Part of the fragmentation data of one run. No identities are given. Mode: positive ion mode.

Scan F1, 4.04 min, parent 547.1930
- s > 30 %: 337.1040
- m 5–30 %: 338.1060	233.0781
- w ≤ 5 %: 339.1074	234.0791	181.0481

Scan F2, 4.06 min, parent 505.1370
- s > 30 %: 313.0581	295.0471	285.0635	267.0532	249.0413	215.0215	197.0111
- m 5–30 %: 286.0662	233.0775	160.9911

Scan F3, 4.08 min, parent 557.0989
- s > 30 %: 365.0189	347.0092	285.0621
- m 5–30 %: 367.0183	366.0269	301.0528	286.0641	267.0545	249.0412	215.0223

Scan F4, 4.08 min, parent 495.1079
- s > 30 %: 285.0631	267.0530	215.0209	197.0123
- m 5–30 %: 305.0282	303.0308	285.0201	249.0392	179.0014	160.9909

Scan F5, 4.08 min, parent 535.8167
- s > 30 %: 325.1935	233.0757	221.1387	181.0459	177.1118	133.0851	89.0603
- m 5–30 %: 323.1404	239.1443	144.0777

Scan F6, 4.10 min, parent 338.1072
- s > 30 %: 216.0230	215.0214	197.0099	179.0013	160.9901	105.0335
- m 5–30 %: 285.0630	267.0516	233.0349	180.0077

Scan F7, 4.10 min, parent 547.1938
- s > 30 %: 337.1032
- m 5–30 %: 338.1075	233.0777
- w ≤ 5 %: 339.1104	335.1798	234.0824

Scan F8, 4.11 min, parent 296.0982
- s > 30 %: 215.0221	197.0119
- m 5–30 %: 285.0583	267.0566	237.0883	223.0758	216.0312	199.0763	179.0009	105.0323

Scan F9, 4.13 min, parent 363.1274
- s > 30 %: 285.0632	223.0738	181.0456	165.0830	163.0748	149.0604	106.0362	105.0340
- m 5–30 %: 268.0558	186.0578

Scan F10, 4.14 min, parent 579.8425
- s > 30 %: 337.1038	188.1006	177.1115	133.0850	89.0612
- m 5–30 %: 367.1354	366.1377	365.1346	283.1747	221.1363

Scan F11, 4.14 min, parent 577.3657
- s > 30 %: 365.1360
- m 5–30 %: 366.1399	337.1026	233.0790	177.1124	133.0866
- w ≤ 5 %: 367.1413	338.1046	283.1742	221.1380

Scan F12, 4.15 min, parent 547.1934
- s > 30 %: 337.1031
- m 5–30 %: 338.1063	233.0789
- w ≤ 5 %: 339.1456	339.1082	335.1813	329.0934	234.0810	233.1162

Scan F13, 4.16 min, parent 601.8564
- s > 30 %: 283.1728	221.1403	188.1009	177.1108	133.0852	89.0604
- m 5–30 %: 365.1308	309.1929	261.1096	199.1255

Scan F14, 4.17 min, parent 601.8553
- s > 30 %: 365.1320	221.1378	177.1118	133.0857
- m 5–30 %: 407.0525	337.1065	283.1738	188.1014	166.0916	89.0607

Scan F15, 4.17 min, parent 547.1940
- s > 30 %: 337.1029
- m 5–30 %: 338.1074	233.0777
- w ≤ 5 %: 339.1094	305.1325	234.0832

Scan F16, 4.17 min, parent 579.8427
- s > 30 %: 337.1040	133.0855
- m 5–30 %: 367.1373	366.1376	365.1380	338.1169	267.1590	263.1229	263.0865	177.1119

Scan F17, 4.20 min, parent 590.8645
- s > 30 %: 365.1366	277.1024
- m 5–30 %: 588.3113	438.1752	366.1379	337.1050	283.1745	278.1076	277.1381	133.0850

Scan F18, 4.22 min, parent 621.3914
- s > 30 %: 277.1031
- m 5–30 %: 619.3378	365.1362	337.1115	305.1379	278.1037	221.1361	177.1111	133.0851	89.0622

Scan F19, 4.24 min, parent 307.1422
- s > 30 %: 209.0695
- m 5–30 %: 227.0752	210.0739	191.0581	173.0488	155.0386
- w ≤ 5 %: 305.1333	208.9622	174.0501	165.0067

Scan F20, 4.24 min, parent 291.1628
- s > 30 %: 193.0911
- m 5–30 %: 273.1548	231.1051	209.0699	195.0889	194.0916	191.0577	175.0815	157.0692	105.0346

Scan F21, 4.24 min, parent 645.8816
- s > 30 %: 637.3528	337.1077	283.1743	221.1366	210.1165	199.1241	177.1127	149.0620	133.0875	89.0628

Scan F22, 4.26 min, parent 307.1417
- s > 30 %: 209.0690
- m 5–30 %: 227.0841	210.0695	191.0582	173.0460	155.0381
- w ≤ 5 %: 174.0538	146.9961	145.0119	105.0366

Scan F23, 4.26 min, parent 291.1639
- s > 30 %: 193.0919
- m 5–30 %: 273.1597	255.1432	231.1064	209.0692	195.0924	194.0945	191.0611	175.0791	157.0721

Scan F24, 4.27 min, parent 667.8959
- s > 30 %: 667.8954	351.2079	188.1025	177.1136	133.0834
- m 5–30 %: 659.3917	337.0973	283.1757	221.1416	166.0858

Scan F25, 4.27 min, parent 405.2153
- s > 30 %: 209.0687	191.0594
- m 5–30 %: 405.2138	307.1481	227.0789	225.0587	210.0761	191.9716	175.0757	105.0332

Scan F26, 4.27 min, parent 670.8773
- s > 30 %: 670.8751	181.0479	133.0858
- m 5–30 %: 343.1055	337.0948	199.0563	177.1120	166.0887	163.0757	149.0576

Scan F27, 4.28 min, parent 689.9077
- s > 30 %: 283.1743	177.1107	133.0869
- m 5–30 %: 689.9022	678.9178	337.1003	287.1797	265.1637	105.0742	89.0593

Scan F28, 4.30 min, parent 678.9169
- s > 30 %: 365.1342	337.1033
- m 5–30 %: 366.1382	338.1083
- w ≤ 5 %: 676.3848	187.1078	177.1120	169.0845	149.0956	89.0587

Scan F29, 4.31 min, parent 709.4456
- s > 30 %: 366.1358	365.1349
- m 5–30 %: 429.2336	399.1013	245.1448	227.1389	221.1471	193.1227	177.1114	133.0834

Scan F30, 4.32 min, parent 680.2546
- s > 30 %: 365.1334	337.1035
- m 5–30 %: 366.1374	338.1046
- w ≤ 5 %: 367.1403	365.1907	339.1147	335.1843	289.1784	243.0960

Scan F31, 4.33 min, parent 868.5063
- s > 30 %: 868.5059
- w ≤ 5 %: 547.9218	538.9738	481.2885	427.7617	325.1840	297.1743	233.0776	221.1129	159.0885

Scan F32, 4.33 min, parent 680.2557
- s > 30 %: 365.1350	337.1042
- m 5–30 %: 366.1389	338.1064
- w ≤ 5 %: 367.1374	366.1856	364.2115	337.2070	233.0813	123.0811

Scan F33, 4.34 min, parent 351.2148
- s > 30 %: 351.2114
- m 5–30 %: 349.1965	349.1576	242.1650	215.0247	197.0108	196.0487	186.0379	178.0437	105.0355

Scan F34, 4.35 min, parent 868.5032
- s > 30 %: 868.5052
- w ≤ 5 %: 497.2826	489.2816	385.2359	337.1028	237.1495	233.0807	225.1279	179.1053	123.0821

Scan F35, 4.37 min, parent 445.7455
- s > 30 %: 233.0766
- m 5–30 %: 445.7436	398.3391	290.1416	288.1104	272.1322	265.0926	254.1201	234.0787	165.0353

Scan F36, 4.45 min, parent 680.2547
- s > 30 %: 365.1348	337.1042
- m 5–30 %: 366.1373	338.1061
- w ≤ 5 %: 367.2157	367.1366	365.1924	335.1901	243.1048	119.0881

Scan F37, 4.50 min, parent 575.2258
- s > 30 %: 365.1344	337.1005
- m 5–30 %: 367.1422	366.1375	338.1061	261.1084	233.0781
- w ≤ 5 %: 335.1812	262.1060	252.0771

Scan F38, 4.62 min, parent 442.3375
- s > 30 %: 233.0767
- m 5–30 %: 242.0287	235.1370	234.0876	223.0881	209.1230	196.0885	178.0943	149.0571	139.0336

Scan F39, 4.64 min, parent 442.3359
- s > 30 %: 233.0803
- m 5–30 %: 440.2281	299.9830	271.1296	269.1009	251.0140	247.0818	191.1103	143.0852	105.0307

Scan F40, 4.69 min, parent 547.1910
- s > 30 %: 337.1032
- m 5–30 %: 338.1040	233.0778
- w ≤ 5 %: 409.0615	365.1350	339.1138	337.1591	335.1878	248.1400	234.0814

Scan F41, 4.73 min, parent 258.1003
- s > 30 %: 105.0339
- m 5–30 %: 215.0223	197.0094	163.0752	160.9894	106.0365	105.0545
- w ≤ 5 %: 216.0275	191.0532	164.0809

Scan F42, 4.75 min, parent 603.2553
- s > 30 %: 365.1336
- m 5–30 %: 366.1392	289.1340	261.1071
- w ≤ 5 %: 367.1289	365.1845	337.1022	262.1133	243.0965	131.0854

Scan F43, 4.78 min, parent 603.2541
- s > 30 %: 365.1350
- m 5–30 %: 366.1389	261.1076
- w ≤ 5 %: 367.1785	367.1403	365.1920	337.1068	262.1098	172.1220	131.0901

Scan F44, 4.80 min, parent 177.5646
- s > 30 %: 105.0324
- m 5–30 %: 169.0374	151.0264	149.0157	133.0192	115.0047	112.9885	105.0729	78.0422	77.0390

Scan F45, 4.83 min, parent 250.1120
- s > 30 %: 240.0743	239.0770	199.0443	181.0333	105.0330
- m 5–30 %: 241.0738	221.0665	203.0558	201.0417	200.0461

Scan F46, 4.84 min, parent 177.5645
- s > 30 %: 105.0336
- m 5–30 %: 151.0250	149.0172	140.9495	136.0499	133.0173	112.9875	105.0829	95.0957
- w ≤ 5 %: 148.9897

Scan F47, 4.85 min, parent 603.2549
- s > 30 %: 365.1350
- m 5–30 %: 366.1374	261.1096
- w ≤ 5 %: 367.2029	367.1356	337.1021	263.1113	262.1104	243.0959	163.0723

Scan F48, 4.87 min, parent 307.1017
- s > 30 %: 201.0408	200.0470	199.0437	105.0336
- m 5–30 %: 240.0774	239.0744	215.0264	203.0584	182.0342	181.0350

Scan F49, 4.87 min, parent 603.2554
- s > 30 %: 365.1357
- m 5–30 %: 366.1378	261.1078
- w ≤ 5 %: 367.2115	367.1420	363.1819	262.1147	215.0197

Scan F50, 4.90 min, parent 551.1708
- s > 30 %: 331.0602	313.0948	295.0839	215.0209
- m 5–30 %: 333.0607	313.0510	277.0729	261.1081	197.0121	179.0000

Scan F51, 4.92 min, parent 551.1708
- s > 30 %: 331.0595	313.0957	295.0826	215.0226
- m 5–30 %: 333.0594	314.1010	296.0904	277.0725	261.1068	197.0130

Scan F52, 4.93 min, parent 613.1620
- s > 30 %: 393.0530	375.0404
- m 5–30 %: 394.0563	377.1925	376.0431	373.1945	313.0960	295.0833	261.1067	163.0732

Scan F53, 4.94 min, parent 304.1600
- s > 30 %: 287.1142	269.1048	263.0803	247.0792	245.0694	239.0715	215.0235	160.9913	105.0344
- m 5–30 %: 199.0420

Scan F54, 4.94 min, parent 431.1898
- s > 30 %: 431.1848	279.1051	239.0772	221.0660	199.0450	105.0317
- m 5–30 %: 261.1021	203.0562	181.0320	163.0747

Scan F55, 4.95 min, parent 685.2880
- s > 30 %: 354.2307	353.2264
- m 5–30 %: 465.1776	447.1667	387.2038	373.2282	372.2289	371.2270	313.0938	215.0210

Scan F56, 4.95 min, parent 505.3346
- s > 30 %: 505.3337	267.1550
- m 5–30 %: 465.1694	295.0827	268.1603	262.1137	261.1080	215.0230	197.0108
- w ≤ 5 %: 265.1381

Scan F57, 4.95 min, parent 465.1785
- s > 30 %: 215.0219	197.0111
- m 5–30 %: 387.2076	369.1935	313.0901	295.0819	233.0356	216.0244	178.9994	160.9924

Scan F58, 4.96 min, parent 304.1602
- s > 30 %: 287.1171	263.0782	247.0850	215.0240	105.0341
- m 5–30 %: 281.0890	239.0786	235.0850	219.0874	163.0744

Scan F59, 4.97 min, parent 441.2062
- s > 30 %: 441.2091
- m 5–30 %: 353.2115	331.2351	263.0726	261.1068	247.1000	233.0875	229.0940	150.0638	79.0512

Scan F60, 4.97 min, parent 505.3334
- s > 30 %: 505.3333	267.1548
- m 5–30 %: 268.1596	265.1423	261.1083	215.0222
- w ≤ 5 %: 295.0873	267.1154	262.1127	197.0112

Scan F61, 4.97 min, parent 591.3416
- s > 30 %: 353.2259	261.1089
- m 5–30 %: 371.2241	355.2166	354.2270	351.1903	335.2042	271.1384	262.1111	163.0757

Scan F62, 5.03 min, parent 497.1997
- s > 30 %: 261.1088
- m 5–30 %: 497.1979	437.1821	377.1547	317.1326	262.1101	259.0940	175.1149
- w ≤ 5 %: 260.0941	131.0850

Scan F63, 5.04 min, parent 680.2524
- s > 30 %: 366.1369	365.1349	337.1046
- m 5–30 %: 338.1061
- w ≤ 5 %: 367.1433	339.1078	335.1875	243.0958	107.0449	81.0323

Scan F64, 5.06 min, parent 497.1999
- s > 30 %: 261.1096
- m 5–30 %: 497.1979	437.1812	378.1542	377.1572	317.1342	275.0928	262.1176	259.0948	131.0872

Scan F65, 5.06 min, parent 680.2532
- s > 30 %: 365.1346	337.1034
- m 5–30 %: 367.1418	366.1378	338.1052
- w ≤ 5 %: 377.1516	323.1769	243.0938	241.1506	150.0827

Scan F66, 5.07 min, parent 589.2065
- s > 30 %: 337.1029	275.0875
- m 5–30 %: 338.1061	276.0891	199.1143
- w ≤ 5 %: 495.2672	365.1302	351.2257	187.0606	177.0905

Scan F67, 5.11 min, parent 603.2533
- s > 30 %: 365.1343
- m 5–30 %: 366.1385	261.1107	259.0943
- w ≤ 5 %: 367.1420	338.1175	337.0975	331.1144	262.1133	260.1054

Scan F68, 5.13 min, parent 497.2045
- s > 30 %: 261.1083	259.0928
- m 5–30 %: 437.1766	377.1574	262.1122	260.0954
- w ≤ 5 %: 317.1385	142.0752	133.0999	115.0536

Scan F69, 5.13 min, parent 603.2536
- s > 30 %: 365.1345
- m 5–30 %: 367.1379	366.1385	261.1087	259.0946
- w ≤ 5 %: 337.1075	262.1116	260.0927	243.0962	193.1082

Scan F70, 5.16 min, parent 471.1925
- s > 30 %: 261.1083
- m 5–30 %: 471.1875	263.0823	262.1126	260.1000	259.0916	245.0674	233.0792	217.1009
- w ≤ 5 %: 234.0855

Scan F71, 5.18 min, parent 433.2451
- s > 30 %: 397.2211	261.1089	245.1383	233.0766	227.1281	215.0218	171.1050	149.0606	125.1263	125.0983

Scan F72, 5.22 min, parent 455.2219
- s > 30 %: 455.2239
- m 5–30 %: 399.1811	285.1180	267.1159	247.1034	229.0918	227.1282
- w ≤ 5 %: 383.1695	381.1772	193.0673

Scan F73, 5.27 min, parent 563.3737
- s > 30 %: 563.3740
- m 5–30 %: 337.1050
- w ≤ 5 %: 561.3371	365.1344	339.1112	338.1113	319.0836	261.1053	173.0988	121.0678

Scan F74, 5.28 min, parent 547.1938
- s > 30 %: 337.1029
- m 5–30 %: 338.1093	233.0784
- w ≤ 5 %: 359.1887	339.1094	338.0612	307.1450	271.0659	236.0880	196.1369

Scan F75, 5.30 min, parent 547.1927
- s > 30 %: 337.1033
- m 5–30 %: 338.1092	233.0777
- w ≤ 5 %: 449.6555	335.1843	325.3298	307.1510	277.1764	235.1375	234.0936

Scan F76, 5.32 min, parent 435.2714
- s > 30 %: 435.2699
- m 5–30 %: 433.2506	335.1815	315.1565	276.0710	257.0864	212.9824	201.0634	135.0065	97.1013

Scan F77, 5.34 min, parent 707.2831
- s > 30 %: 365.1349
- m 5–30 %: 367.1173	366.1407	337.1053	149.0940	131.0847
- w ≤ 5 %: 303.1827	175.1166	161.0965	133.1022

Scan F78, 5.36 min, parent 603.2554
- s > 30 %: 365.1342
- m 5–30 %: 366.1396	337.1007	261.1085
- w ≤ 5 %: 385.1819	367.1377	349.1921	329.1349	259.1778	149.0568

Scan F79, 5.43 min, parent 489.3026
- s > 30 %: 489.2998
- m 5–30 %: 373.1942	333.1697	322.0708	261.1307	261.1054	251.1549	227.1240	215.0158	173.0616

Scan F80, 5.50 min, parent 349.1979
- s > 30 %: 165.0544	149.0589	121.0279
- m 5–30 %: 349.1949	223.1235	139.0404	131.0350	105.0319	95.0151	77.0419

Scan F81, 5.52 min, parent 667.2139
- s > 30 %: 353.0978	337.1033
- m 5–30 %: 609.2507	354.1017	338.1081
- w ≤ 5 %: 549.2265	489.2079	355.1036	335.2194	227.1429

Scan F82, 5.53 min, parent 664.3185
- s > 30 %: 353.0985	337.1030
- m 5–30 %: 354.1013	338.1093	227.1416	149.0593
- w ≤ 5 %: 349.1972	335.2173	287.1632	165.0536

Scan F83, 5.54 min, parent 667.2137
- s > 30 %: 353.0982	337.1040
- m 5–30 %: 609.2511	549.2297	354.1013	338.1071	227.1421
- w ≤ 5 %: 489.2126	287.1637	169.1002

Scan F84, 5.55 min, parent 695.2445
- s > 30 %: 366.1394	365.1341	353.0987
- m 5–30 %: 354.1006	337.1055
- w ≤ 5 %: 476.5815	379.2042	243.0973	163.0788	149.0632

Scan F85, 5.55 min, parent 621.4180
- s > 30 %: 621.4176
- m 5–30 %: 365.1414	353.0956	337.1007
- w ≤ 5 %: 433.0914	261.1092	228.1509	207.1366	162.9481	149.0571

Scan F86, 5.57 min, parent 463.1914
- s > 30 %: 463.1913
- m 5–30 %: 347.1069	311.0928	295.0979	267.1232	245.1413	227.1302	215.0232	186.1320	149.0600

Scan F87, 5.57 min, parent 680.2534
- s > 30 %: 365.1356	337.1033
- m 5–30 %: 367.1394	366.1371	353.0979	338.1072
- w ≤ 5 %: 411.2394	369.1330	357.0980	339.1106

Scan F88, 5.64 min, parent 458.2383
- s > 30 %: 163.0760	149.0585	105.0331
- m 5–30 %: 441.0884	426.2478	263.1235	245.1133	233.0833	111.0468	109.1019

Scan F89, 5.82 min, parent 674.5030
- s > 30 %: 365.1353	337.1045	175.1319	163.0742	117.0900
- m 5–30 %: 359.1456	233.1725	164.0761	149.0602	131.0842

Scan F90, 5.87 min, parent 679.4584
- s > 30 %: 679.4619	365.1346	337.1036
- m 5–30 %: 366.1377	338.1067
- w ≤ 5 %: 367.1423	339.1009	335.0927	243.0975	169.1008

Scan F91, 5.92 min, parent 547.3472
- s > 30 %: 337.1028
- m 5–30 %: 339.1155	338.1088	233.0772	189.1098
- w ≤ 5 %: 545.3616	234.0822	228.1277	217.1366	125.0979

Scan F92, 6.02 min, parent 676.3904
- s > 30 %: 365.1328	337.1037
- m 5–30 %: 366.1387	338.1067
- w ≤ 5 %: 365.2176	335.2206	261.2216	163.0754	149.0586	133.0853

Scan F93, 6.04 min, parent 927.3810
- s > 30 %: 927.3807
- m 5–30 %: 924.0154	923.0092	867.3641	613.2946	426.2376	337.1014	233.0825
- w ≤ 5 %: 546.2687	365.0747

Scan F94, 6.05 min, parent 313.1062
- s > 30 %: 149.0588	105.0344
- m 5–30 %: 149.0857	106.0391	77.0403
- w ≤ 5 %: 215.0194	150.0603	109.1055	107.0851	91.0556

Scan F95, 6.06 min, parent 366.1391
- s > 30 %: 149.0595	105.0340
- m 5–30 %: 217.0449	181.0476	180.9924	152.9939	134.9850	106.0360
- w ≤ 5 %: 366.1389	150.0617

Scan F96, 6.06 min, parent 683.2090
- s > 30 %: 337.1043	217.0471
- m 5–30 %: 369.0966	366.1346	365.1335	365.0965	338.1060
- w ≤ 5 %: 370.0961	366.1021	339.1058

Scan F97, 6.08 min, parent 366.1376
- s > 30 %: 149.0593	105.0337
- m 5–30 %: 259.1790	227.0561	203.0541	181.0456	152.9921	150.0644	134.9850	106.0371

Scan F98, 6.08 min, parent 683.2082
- s > 30 %: 366.1385	365.1350	338.1095	337.1041	217.0468
- m 5–30 %: 437.1892	370.0960	369.0914	367.1452	323.2578

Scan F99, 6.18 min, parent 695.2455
- s > 30 %: 381.1288
- m 5–30 %: 382.1344	338.1067	337.1038
- w ≤ 5 %: 383.1366	381.0708	379.2502	365.1333	335.2167	184.0710

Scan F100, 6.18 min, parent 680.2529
- s > 30 %: 365.1348	337.1038
- m 5–30 %: 366.1370	338.1068
- w ≤ 5 %: 381.1183	367.1431	341.1858	318.2990	300.2898	163.0773

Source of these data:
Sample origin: Homo sapiens
Mass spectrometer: maXis
Study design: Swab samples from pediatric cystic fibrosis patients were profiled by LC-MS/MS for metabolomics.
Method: maXis LC-MS/MS
Clinical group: pediatric cystic fibrosis
Project: Pediatric CF samples
